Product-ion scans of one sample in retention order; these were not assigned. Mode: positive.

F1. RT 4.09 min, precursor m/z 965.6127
{"mz": [126.023, 158.083, 161.132, 175.148, 199.149, 201.165, 208.065, 215.179, 217.160, 238.144, 304.193, 319.241, 320.244, 337.252, 338.255, 339.266, 340.271, 355.260, 370.236, 371.240, 412.283, 413.286, 414.289, 430.293, 431.297, 432.301, 448.305, 449.308, 450.309, 464.281, 465.286, 466.310, 467.316, 482.292, 483.295, 500.303], "intensity": [12, 22, 25, 13, 17, 20, 13, 12, 12, 10, 11, 47, 11, 118, 33, 44, 10, 11, 32, 11, 781, 226, 44, 585, 166, 30, 316, 90, 18, 1000, 307, 149, 40, 109, 31, 15]}

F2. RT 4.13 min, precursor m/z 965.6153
{"mz": [126.020, 147.117, 161.136, 173.133, 175.152, 201.165, 208.069, 213.165, 215.183, 217.160, 288.133, 316.152, 319.236, 337.186, 337.217, 337.248, 338.258, 339.269, 370.238, 412.282, 413.202, 413.287, 414.294, 430.293, 431.296, 432.305, 448.311, 449.313, 462.272, 464.282, 465.287, 466.291, 467.289, 482.232, 482.289, 483.295], "intensity": [22, 24, 35, 19, 26, 57, 20, 17, 22, 25, 18, 20, 39, 17, 27, 64, 44, 44, 31, 555, 22, 132, 36, 361, 111, 22, 170, 50, 29, 1000, 343, 111, 27, 22, 102, 36]}

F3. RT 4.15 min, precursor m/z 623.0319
{"mz": [204.975, 287.947, 289.942, 290.929, 291.938, 311.947, 331.953, 333.952, 351.963, 353.956, 373.963, 393.970, 395.971, 413.976, 415.972, 455.987, 457.980, 475.993, 476.995, 477.989, 478.993, 540.006, 541.009, 558.017, 559.026, 623.032], "intensity": [38, 44, 50, 53, 43, 34, 108, 45, 79, 66, 35, 204, 45, 151, 141, 199, 63, 191, 35, 412, 49, 1000, 119, 330, 41, 922]}

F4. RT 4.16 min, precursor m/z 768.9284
{"mz": [126.023, 147.122, 149.130, 161.130, 201.162, 208.061, 215.178, 288.124, 300.132, 302.143, 315.152, 339.270, 382.205, 464.281, 465.285, 466.281, 467.273, 482.285, 483.294, 502.225, 503.239, 520.244, 522.291], "intensity": [31, 11, 13, 12, 33, 37, 25, 24, 11, 12, 10, 38, 10, 1000, 277, 85, 17, 52, 30, 57, 19, 20, 15]}

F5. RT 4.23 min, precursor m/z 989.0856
{"mz": [353.245, 460.248, 461.248, 462.263, 464.282, 465.284, 466.285, 467.286, 478.261, 479.266, 480.264, 481.265, 482.293, 483.294, 484.295, 485.305, 500.305, 501.307, 502.308, 977.561, 979.561, 981.592, 982.597], "intensity": [16, 20, 12, 20, 1000, 291, 88, 27, 900, 299, 97, 18, 472, 137, 37, 11, 110, 28, 11, 16, 11, 22, 16]}

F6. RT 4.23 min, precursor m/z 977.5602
{"mz": [126.022, 208.066, 317.229, 335.233, 339.266, 342.174, 353.246, 354.250, 460.248, 461.249, 462.260, 464.281, 465.286, 466.284, 478.260, 479.264, 480.264, 481.261, 482.293], "intensity": [28, 23, 10, 51, 16, 14, 98, 31, 70, 17, 17, 437, 139, 35, 1000, 323, 80, 15, 51]}

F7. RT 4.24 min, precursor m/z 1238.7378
{"mz": [462.259, 464.282, 465.284, 466.212, 466.282, 467.288, 478.260, 479.196, 479.265, 480.265, 481.265, 482.292, 483.186, 483.293, 484.292, 485.306, 500.188, 500.302, 501.308, 502.297, 503.307, 963.581, 964.581, 977.563, 978.472, 978.558, 979.571, 980.553, 981.593, 982.596, 983.584, 999.603, 1000.397, 1000.605, 1001.612, 1002.612], "intensity": [15, 1000, 303, 18, 96, 20, 651, 27, 225, 59, 13, 851, 15, 241, 75, 17, 14, 307, 92, 28, 14, 22, 13, 68, 11, 59, 36, 16, 114, 71, 19, 542, 17, 361, 145, 64]}

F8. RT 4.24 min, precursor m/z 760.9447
{"mz": [126.020, 148.005, 175.148, 201.162, 208.064, 215.183, 288.130, 302.142, 314.144, 322.257, 339.270, 354.165, 462.258, 464.282, 465.213, 465.285, 466.278, 467.277, 478.258, 479.265, 480.281, 482.209, 482.293, 483.298, 484.303, 486.266, 487.266, 488.260, 504.275, 505.201, 505.278, 506.278, 522.285, 523.289, 524.293, 540.307], "intensity": [16, 25, 22, 18, 28, 16, 12, 17, 16, 11, 59, 13, 16, 1000, 26, 293, 85, 17, 34, 15, 11, 16, 181, 43, 23, 132, 44, 16, 246, 13, 76, 21, 380, 106, 51, 14]}

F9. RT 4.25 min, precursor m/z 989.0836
{"mz": [126.023, 353.244, 460.249, 462.270, 464.133, 464.281, 465.285, 466.280, 467.285, 478.261, 479.266, 480.260, 481.257, 482.294, 483.298, 484.290, 500.304, 501.303, 502.302, 522.285, 977.569, 978.557, 979.567, 981.592, 982.593], "intensity": [10, 27, 15, 19, 17, 1000, 286, 97, 22, 909, 285, 71, 13, 499, 142, 33, 120, 25, 10, 13, 16, 14, 10, 27, 18]}

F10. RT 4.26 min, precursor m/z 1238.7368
{"mz": [462.261, 463.271, 464.283, 465.286, 466.281, 467.285, 478.262, 479.266, 480.264, 481.259, 482.126, 482.292, 483.297, 484.298, 485.294, 500.218, 500.305, 501.307, 502.311, 503.311, 963.581, 977.552, 978.481, 978.561, 979.555, 980.582, 981.510, 981.587, 982.593, 983.589, 999.356, 999.603, 1000.607, 1001.604, 1002.617, 1003.597], "intensity": [19, 16, 1000, 301, 73, 20, 600, 194, 68, 17, 16, 948, 220, 86, 17, 22, 335, 92, 43, 15, 22, 74, 20, 50, 18, 15, 31, 109, 69, 27, 19, 636, 367, 187, 59, 21]}

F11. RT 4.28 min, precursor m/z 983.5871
{"mz": [339.268, 464.281, 465.285, 466.283, 467.283, 478.264, 479.259, 480.263, 482.292, 483.295, 484.295, 485.299, 500.301, 501.307, 981.589], "intensity": [13, 1000, 283, 93, 23, 44, 16, 16, 438, 121, 46, 12, 73, 24, 14]}

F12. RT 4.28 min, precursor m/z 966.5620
{"mz": [126.022, 149.130, 161.136, 175.150, 201.164, 208.064, 215.180, 273.221, 288.123, 302.140, 316.156, 335.234, 339.268, 340.270, 382.204, 410.263, 412.283, 428.280, 430.291, 446.292, 447.290, 464.281, 465.285, 466.281, 467.285, 482.292, 483.295], "intensity": [19, 10, 11, 12, 32, 26, 14, 11, 10, 11, 11, 15, 44, 12, 11, 11, 11, 23, 11, 50, 16, 1000, 306, 79, 15, 108, 31]}

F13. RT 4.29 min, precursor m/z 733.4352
{"mz": [126.022, 149.133, 175.150, 201.163, 208.064, 215.179, 288.127, 302.141, 316.159, 321.259, 339.266, 340.271, 464.281, 465.285, 466.283, 467.288, 482.291, 483.295], "intensity": [21, 11, 12, 28, 25, 22, 11, 12, 11, 13, 43, 12, 1000, 309, 85, 18, 118, 35]}

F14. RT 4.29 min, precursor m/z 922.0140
{"mz": [136.068, 145.090, 175.146, 208.070, 245.156, 248.087, 254.199, 339.274, 353.229, 353.263, 354.194, 376.166, 460.230, 464.157, 464.200, 464.281, 465.280, 466.278, 478.253, 482.283, 483.279, 677.989, 790.004, 791.001, 922.014], "intensity": [8, 8, 8, 10, 10, 9, 8, 8, 9, 12, 9, 22, 8, 11, 11, 142, 55, 26, 18, 27, 11, 9, 10, 11, 1000]}

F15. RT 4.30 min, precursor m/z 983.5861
{"mz": [464.282, 465.285, 466.284, 467.284, 478.262, 479.265, 480.264, 482.292, 483.296, 484.291, 500.303, 501.309, 981.592], "intensity": [1000, 295, 94, 24, 56, 27, 19, 392, 118, 41, 68, 22, 14]}

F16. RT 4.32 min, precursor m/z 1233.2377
{"mz": [430.264, 448.310, 464.116, 464.283, 465.288, 466.190, 466.291, 478.163, 478.263, 479.228, 479.262, 480.266, 482.291, 483.234, 483.297, 484.295, 500.299, 501.313, 502.243, 502.302, 522.277, 963.579, 966.539, 977.553, 981.489, 981.596, 982.598, 983.608, 985.593, 999.399, 999.601, 1000.605, 1001.429, 1001.599, 1002.593, 1003.635], "intensity": [17, 19, 14, 1000, 313, 18, 109, 22, 189, 22, 19, 32, 828, 44, 204, 59, 264, 82, 19, 28, 17, 24, 14, 21, 19, 57, 51, 18, 15, 20, 326, 265, 18, 83, 36, 17]}

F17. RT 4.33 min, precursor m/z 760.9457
{"mz": [126.021, 148.005, 149.133, 175.151, 201.161, 208.067, 215.183, 288.128, 302.143, 314.135, 321.264, 339.266, 354.177, 356.186, 382.195, 462.261, 464.281, 465.187, 465.284, 466.279, 467.288, 478.265, 482.293, 483.293, 486.266, 487.270, 488.270, 504.273, 505.215, 505.278, 506.283, 522.164, 522.286, 523.289, 524.291, 540.302], "intensity": [19, 42, 14, 22, 24, 19, 13, 14, 18, 14, 12, 37, 12, 13, 14, 23, 1000, 14, 255, 89, 16, 22, 118, 35, 172, 70, 14, 279, 14, 101, 28, 22, 433, 118, 33, 14]}

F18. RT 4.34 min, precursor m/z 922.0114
{"mz": [126.020, 149.125, 161.130, 175.150, 201.165, 208.068, 215.179, 222.084, 288.137, 300.227, 313.229, 314.140, 337.267, 339.262, 353.255, 371.265, 385.147, 403.160, 446.292, 462.265, 464.173, 464.281, 465.278, 466.288, 482.303, 483.296, 484.305, 500.314, 504.277, 505.279, 522.303, 565.965, 677.968, 789.928, 789.998, 922.014], "intensity": [9, 14, 11, 22, 11, 8, 8, 9, 15, 8, 8, 8, 11, 30, 9, 12, 19, 12, 9, 24, 12, 451, 109, 35, 33, 16, 8, 12, 8, 9, 8, 23, 21, 8, 30, 1000]}

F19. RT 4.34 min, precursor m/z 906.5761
{"mz": [126.023, 175.150, 201.165, 208.065, 215.180, 288.129, 302.142, 321.259, 339.268, 340.273, 382.203, 464.282, 465.284, 466.284, 467.284, 482.292, 483.297], "intensity": [15, 11, 27, 17, 11, 10, 11, 13, 41, 12, 10, 1000, 272, 79, 14, 102, 32]}

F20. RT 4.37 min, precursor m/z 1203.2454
{"mz": [464.283, 465.284, 466.207, 466.281, 467.291, 478.265, 482.293, 483.293, 484.292, 485.297, 500.302, 501.309, 502.304, 503.313, 963.587, 981.592, 982.601, 983.522, 983.587, 999.304, 999.396, 999.604, 1000.605, 1001.607, 1002.608, 1003.598], "intensity": [1000, 277, 12, 99, 31, 15, 865, 251, 69, 16, 301, 95, 31, 13, 21, 83, 49, 11, 24, 11, 18, 608, 332, 172, 50, 15]}

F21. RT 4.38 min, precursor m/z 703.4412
{"mz": [126.022, 149.132, 175.148, 201.163, 208.064, 215.181, 288.123, 302.140, 314.141, 316.157, 321.261, 339.267, 340.275, 353.247, 382.209, 464.281, 465.287, 466.282, 467.282, 482.291, 483.297], "intensity": [22, 15, 17, 24, 36, 20, 11, 20, 12, 10, 14, 58, 11, 15, 13, 1000, 303, 91, 21, 102, 32]}

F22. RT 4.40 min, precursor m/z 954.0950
{"mz": [339.258, 353.249, 354.252, 371.255, 372.261, 389.200, 389.269, 390.273, 407.280, 464.281, 465.284, 466.284, 467.286, 478.260, 479.260, 482.293, 483.300, 484.300, 500.305, 501.307, 502.301], "intensity": [12, 38, 13, 78, 29, 15, 119, 20, 17, 1000, 302, 92, 21, 63, 17, 500, 145, 37, 95, 25, 11]}

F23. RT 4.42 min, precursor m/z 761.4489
{"mz": [126.022, 148.001, 201.165, 208.064, 243.210, 288.124, 300.126, 302.046, 302.076, 339.271, 340.267, 353.242, 382.201, 462.274, 464.281, 465.185, 465.287, 466.280, 467.285, 478.262, 479.262, 482.295, 483.294, 484.295, 486.267, 487.268, 488.254, 500.277, 504.274, 505.208, 505.277, 506.272, 522.286, 523.292, 524.275, 525.281], "intensity": [13, 44, 26, 21, 11, 13, 13, 13, 18, 52, 17, 12, 18, 15, 1000, 19, 290, 106, 26, 16, 12, 155, 40, 15, 195, 54, 20, 18, 322, 20, 96, 37, 484, 176, 48, 15]}

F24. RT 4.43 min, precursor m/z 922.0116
{"mz": [149.115, 161.136, 207.143, 208.066, 215.180, 239.176, 243.203, 283.257, 316.161, 317.151, 336.262, 339.229, 339.268, 340.274, 353.244, 360.174, 369.244, 382.206, 388.256, 407.241, 453.949, 460.243, 464.279, 465.228, 465.288, 466.225, 466.293, 478.265, 482.289, 483.274, 483.332, 522.284, 677.979, 789.987, 791.021, 922.014], "intensity": [7, 8, 7, 7, 15, 7, 8, 10, 7, 7, 7, 7, 12, 7, 7, 9, 7, 7, 10, 8, 10, 7, 270, 16, 97, 9, 19, 22, 22, 11, 12, 10, 14, 18, 9, 1000]}

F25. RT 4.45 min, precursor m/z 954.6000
{"mz": [355.263, 356.268, 373.272, 374.272, 375.282, 391.283, 392.287, 409.299, 410.295, 464.283, 465.197, 465.285, 466.284, 467.288, 478.271, 482.153, 482.291, 483.296, 484.290, 500.304, 501.312, 544.231], "intensity": [89, 22, 171, 41, 11, 42, 12, 13, 13, 1000, 19, 285, 104, 24, 11, 12, 403, 118, 50, 70, 26, 14]}

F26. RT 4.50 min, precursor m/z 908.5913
{"mz": [126.023, 175.149, 201.164, 208.064, 215.180, 288.126, 302.142, 339.267, 340.270, 355.262, 356.266, 373.272, 374.277, 391.281, 464.282, 465.285, 466.282, 467.288, 482.293, 483.296, 484.296, 500.301], "intensity": [15, 11, 20, 21, 15, 11, 11, 39, 11, 147, 33, 150, 35, 20, 1000, 290, 79, 15, 115, 31, 12, 13]}

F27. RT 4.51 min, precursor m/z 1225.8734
{"mz": [337.252, 355.262, 356.267, 357.268, 373.273, 374.275, 375.277, 391.282, 392.285, 393.289, 409.294, 410.298, 411.299, 817.584, 818.588], "intensity": [22, 414, 124, 14, 1000, 267, 34, 609, 139, 15, 499, 148, 21, 25, 19]}

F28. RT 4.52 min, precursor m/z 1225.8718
{"mz": [355.262, 356.268, 357.269, 373.272, 374.275, 375.282, 391.282, 392.285, 393.282, 409.294, 410.296, 411.298, 817.574, 818.588], "intensity": [397, 103, 16, 1000, 260, 34, 622, 146, 21, 517, 127, 19, 18, 11]}

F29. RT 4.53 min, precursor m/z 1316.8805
{"mz": [355.263, 356.265, 373.274, 374.274, 375.278, 391.283, 392.287, 409.293, 410.297, 411.302, 464.282, 465.285, 466.286, 467.284, 482.292, 483.296, 484.292, 485.298, 500.303, 501.307, 502.304, 817.581, 908.592, 909.596, 910.603, 999.601, 1000.606, 1001.618], "intensity": [149, 34, 353, 83, 12, 235, 57, 218, 54, 10, 1000, 279, 74, 17, 884, 261, 74, 17, 319, 92, 33, 12, 73, 39, 13, 66, 45, 18]}

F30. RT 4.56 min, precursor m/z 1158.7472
{"mz": [355.262, 356.267, 373.148, 373.273, 374.278, 375.280, 391.283, 392.288, 393.295, 409.294, 410.297, 464.282, 465.285, 466.286, 467.278, 478.260, 482.293, 483.296, 484.292, 485.291, 500.303, 501.306, 502.300, 817.573, 908.592, 909.595, 910.603, 981.588, 982.599, 983.601, 999.420, 999.605, 1000.609, 1001.608, 1002.543, 1002.612], "intensity": [145, 44, 11, 412, 120, 21, 309, 96, 14, 277, 64, 1000, 311, 106, 22, 18, 975, 286, 94, 18, 403, 132, 36, 11, 62, 46, 18, 48, 23, 22, 13, 342, 166, 116, 14, 34]}

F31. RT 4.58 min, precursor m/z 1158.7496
{"mz": [355.263, 356.267, 373.273, 374.278, 375.283, 391.282, 392.286, 393.298, 409.292, 410.297, 411.299, 464.282, 465.285, 466.229, 466.283, 467.265, 467.292, 478.258, 482.294, 483.297, 484.292, 485.300, 498.288, 500.305, 501.308, 502.300, 522.289, 908.594, 909.590, 981.579, 982.595, 983.604, 999.601, 1000.609, 1001.610, 1002.614], "intensity": [180, 52, 475, 123, 27, 301, 81, 14, 277, 59, 15, 975, 306, 21, 118, 24, 24, 22, 1000, 343, 103, 21, 25, 432, 150, 49, 54, 91, 28, 42, 29, 15, 309, 176, 91, 36]}

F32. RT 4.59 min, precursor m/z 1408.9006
{"mz": [373.267, 391.285, 409.294, 464.283, 465.286, 466.280, 467.287, 482.164, 482.293, 483.296, 484.298, 485.303, 500.303, 501.303, 502.313, 522.282, 591.313, 908.577, 963.592, 981.595, 982.600, 983.596, 984.601, 999.605, 1000.361, 1000.607, 1001.605, 1002.489, 1002.610, 1003.616], "intensity": [12, 19, 25, 694, 196, 41, 17, 21, 776, 237, 76, 18, 403, 90, 42, 23, 14, 23, 17, 105, 67, 40, 11, 1000, 14, 585, 277, 18, 87, 25]}

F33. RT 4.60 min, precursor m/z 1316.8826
{"mz": [355.261, 356.264, 373.272, 374.276, 375.273, 391.282, 392.286, 393.295, 409.293, 410.299, 411.297, 464.282, 465.285, 466.286, 482.292, 483.296, 484.293, 485.293, 500.303, 501.306, 502.303, 817.583, 818.584, 890.581, 908.595, 909.598, 910.603, 999.606, 1000.605, 1001.608, 1002.605], "intensity": [94, 23, 279, 80, 12, 258, 71, 12, 318, 82, 12, 581, 165, 53, 1000, 277, 76, 19, 559, 166, 52, 39, 22, 12, 170, 96, 36, 106, 69, 28, 12]}

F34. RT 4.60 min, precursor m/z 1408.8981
{"mz": [373.274, 391.282, 409.293, 464.282, 465.285, 466.280, 467.288, 482.123, 482.292, 483.296, 484.293, 485.299, 500.303, 501.305, 502.300, 503.298, 522.283, 909.597, 963.556, 964.583, 981.589, 982.594, 983.592, 999.602, 1000.607, 1001.363, 1001.603, 1002.482, 1002.606, 1003.589, 1003.617], "intensity": [19, 15, 18, 565, 179, 55, 15, 10, 736, 216, 80, 17, 396, 127, 30, 11, 23, 14, 13, 12, 118, 62, 26, 1000, 595, 11, 289, 11, 90, 20, 20]}

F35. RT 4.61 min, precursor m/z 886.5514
{"mz": [126.021, 159.117, 199.144, 208.064, 217.161, 317.227, 335.233, 336.240, 337.244, 342.173, 353.245, 354.252, 355.261, 356.268, 373.274, 374.277, 391.277, 460.252, 461.254, 462.257, 463.271, 464.284, 478.260, 479.263, 480.266, 481.260, 538.248], "intensity": [35, 15, 10, 14, 13, 13, 81, 27, 19, 25, 183, 57, 124, 42, 108, 29, 15, 90, 23, 32, 10, 16, 1000, 306, 105, 21, 17]}

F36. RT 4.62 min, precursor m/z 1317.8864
{"mz": [355.261, 356.265, 373.273, 374.274, 375.282, 391.193, 391.284, 392.285, 393.292, 409.294, 410.297, 411.293, 464.282, 465.285, 466.285, 478.262, 482.292, 483.296, 484.294, 485.300, 500.304, 501.306, 502.304, 503.310, 817.581, 818.597, 890.579, 908.593, 909.599, 910.602, 911.589, 999.605, 1000.605, 1001.609, 1002.620], "intensity": [101, 21, 269, 85, 13, 11, 247, 62, 16, 314, 98, 17, 554, 181, 61, 10, 1000, 290, 91, 17, 562, 179, 50, 16, 35, 16, 18, 184, 88, 44, 15, 112, 66, 36, 10]}

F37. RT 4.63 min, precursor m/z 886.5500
{"mz": [126.023, 145.103, 161.135, 208.064, 215.144, 217.160, 317.223, 319.243, 335.233, 336.243, 337.251, 342.172, 353.248, 354.252, 355.262, 356.265, 373.271, 374.278, 391.284, 460.185, 460.252, 461.257, 462.258, 464.285, 478.260, 479.265, 480.267, 481.236, 481.274, 538.250, 557.269], "intensity": [31, 11, 14, 17, 10, 12, 14, 11, 94, 22, 13, 37, 181, 40, 177, 52, 147, 48, 17, 13, 75, 23, 29, 22, 1000, 298, 102, 12, 18, 17, 11]}

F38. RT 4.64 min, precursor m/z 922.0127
{"mz": [145.102, 159.119, 161.131, 195.142, 199.152, 207.141, 215.178, 257.227, 313.218, 319.240, 337.246, 338.251, 355.172, 355.262, 356.265, 357.268, 373.271, 374.276, 375.285, 391.285, 392.293, 409.289, 462.267, 463.254, 464.281, 465.287, 480.276, 482.288, 486.267, 487.284, 504.272, 505.278, 522.285, 523.282, 789.989, 922.010], "intensity": [21, 56, 51, 33, 21, 31, 21, 45, 33, 29, 68, 25, 21, 1000, 293, 45, 835, 225, 41, 104, 37, 21, 102, 28, 311, 102, 47, 59, 67, 23, 145, 33, 200, 89, 26, 980]}

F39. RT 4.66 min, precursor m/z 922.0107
{"mz": [159.120, 161.135, 193.120, 195.143, 199.149, 207.142, 319.244, 337.253, 355.264, 356.265, 357.267, 373.217, 373.276, 374.273, 375.276, 391.292, 431.279, 462.267, 463.264, 464.284, 465.278, 466.288, 480.275, 482.296, 483.287, 486.267, 487.256, 498.287, 504.215, 504.274, 505.281, 522.288, 523.291, 524.287, 789.998, 922.011], "intensity": [18, 21, 24, 26, 20, 29, 30, 53, 614, 159, 23, 48, 474, 111, 32, 47, 25, 118, 29, 301, 109, 26, 42, 69, 20, 56, 30, 29, 22, 143, 45, 290, 57, 46, 24, 1000]}

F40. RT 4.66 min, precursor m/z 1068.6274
{"mz": [126.022, 341.285, 342.287, 355.264, 357.276, 373.272, 391.281, 464.282, 465.286, 466.297, 467.301, 468.299, 469.302, 482.289, 483.301, 484.309, 485.310, 486.304, 642.336, 643.332], "intensity": [16, 48, 13, 35, 12, 33, 27, 297, 95, 1000, 300, 80, 17, 46, 16, 115, 45, 16, 43, 20]}

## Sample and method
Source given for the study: animalia
Acquired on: maXis
Preparation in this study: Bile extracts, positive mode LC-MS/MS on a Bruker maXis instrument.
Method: positive mode LC-MS/MS, maXis
Material: bile
Project: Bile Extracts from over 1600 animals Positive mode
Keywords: Bile Acids, Animals, Bile Salts
Accession: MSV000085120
